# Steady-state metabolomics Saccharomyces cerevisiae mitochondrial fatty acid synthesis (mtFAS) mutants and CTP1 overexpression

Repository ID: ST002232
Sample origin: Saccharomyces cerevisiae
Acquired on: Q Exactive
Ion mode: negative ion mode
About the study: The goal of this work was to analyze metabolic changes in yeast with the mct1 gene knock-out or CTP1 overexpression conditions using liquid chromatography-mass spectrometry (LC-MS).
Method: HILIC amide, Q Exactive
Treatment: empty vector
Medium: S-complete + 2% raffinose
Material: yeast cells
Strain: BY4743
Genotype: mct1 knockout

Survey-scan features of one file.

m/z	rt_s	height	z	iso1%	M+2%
252.089	98	1.5e6	-	-	-
211.099	98	1.4e6	-	-	-
134.060	99	4.4e6	-	-	-
274.098	99	3.6e6	-	-	-
289.117	99	1.6e6	-	-	-
106.046	100	1.5e6	-	-	-
82.030	101	7.2e6	-	-	-
241.996	101	4.2e6	-	-	-
138.031	101	2.3e6	-	-	-
195.139	101	1.5e6	-	-	-
114.020	101	1.4e6	-	-	-
82.041	101	6.0e6	-	-	-
242.994	101	1.8e6	-	-	-
134.895	102	9.3e6	-	-	-
269.131	103	2.3e6	-	-	-
413.177	103	2.1e6	-	-	-
915.600	103	1.8e6	1	53	-
185.028	103	1.5e6	-	-	-
447.134	104	4.6e6	1	21	-
697.291	104	2.9e6	1	51	-
671.267	104	1.8e6	-	-	-
81.046	104	3.9e6	-	-	-
84.951	104	3.5e6	-	-	-
82.041	104	6.3e6	-	-	-
199.007	104	4.3e6	-	-	-
198.042	104	2.4e6	-	-	-
120.021	104	8.7e6	-	-	-
158.047	104	6.6e6	-	-	-
121.028	104	3.7e6	-	-	-
132.021	104	3.3e6	-	-	-
111.020	104	3.2e6	-	-	-
118.005	104	3.1e6	-	-	-
124.015	104	3.1e6	-	-	-
146.047	104	3.0e6	-	-	-
133.016	104	2.4e6	-	-	-
145.016	104	2.2e6	-	-	-
136.015	104	1.8e6	-	-	-
142.016	104	1.3e6	-	-	-
130.029	105	1.7e6	-	-	-
82.030	105	6.4e6	-	-	-
473.282	105	3.0e6	-	-	-
124.992	106	6.4e6	-	-	-
124.056	106	1.3e6	-	-	-
431.139	106	7.1e6	1	21	-
291.196	106	6.6e6	1	25	-
365.200	106	3.6e6	-	-	-
637.175	106	2.6e6	1	28	-
620.159	106	2.5e6	-	-	-
443.247	106	1.5e6	-	-	-
72.827	106	1.4e6	-	-	-
291.160	106	1.4e6	-	-	-
395.244	106	1.5e6	-	-	-
691.398	106	1.4e6	-	-	-
551.385	106	1.3e6	-	-	-
434.931	106	2.3e6	-	-	-
234.158	106	1.4e6	-	-	-
148.015	106	1.3e6	-	-	-
82.041	107	7.2e6	-	-	-
653.406	107	1.5e6	-	-	-
106.045	107	2.5e6	-	-	-
97.005	107	2.4e6	-	-	-
84.029	107	1.8e6	-	-	-
141.021	107	3.9e6	-	-	-
145.016	107	2.3e6	-	-	-
168.032	107	1.4e6	-	-	-
163.026	107	1.3e6	-	-	-
165.041	107	3.3e6	-	-	-
91.022	107	3.1e6	-	-	-
233.155	108	7.9e6	-	-	-
277.144	108	5.0e6	-	-	-
247.170	108	4.8e6	1	15	-
313.217	108	2.9e6	-	-	-
373.045	108	2.2e6	-	-	-
257.212	108	1.3e6	-	-	-
636.153	108	1.6e6	-	-	-
147.040	108	1.4e6	-	-	-
131.041	108	2.7e6	-	-	-
132.040	108	2.5e6	-	-	-
90.013	109	1.6e6	-	-	-
248.080	109	7.3e6	2	25	-
279.233	109	5.4e6	1	17	-
417.322	109	4.1e6	-	-	-
331.228	109	2.2e6	-	-	-
297.047	109	1.7e6	-	-	-
283.256	109	1.5e6	-	-	-
267.233	109	1.5e6	-	-	-
241.072	109	1.4e6	-	-	-
221.155	110	5.6e6	-	-	-
211.134	110	4.7e6	-	-	-
301.166	110	3.6e6	-	-	-
413.124	110	3.2e6	-	-	-
207.139	110	2.2e6	-	-	-
243.197	110	1.9e6	-	-	-
126.905	110	1.0e7	-	-	-
124.992	110	9.4e6	-	-	-
135.971	110	2.2e6	-	-	-
82.041	110	6.4e6	-	-	-
533.080	110	3.7e6	-	-	-
189.042	110	2.6e6	-	-	-
176.058	110	2.2e6	-	-	-
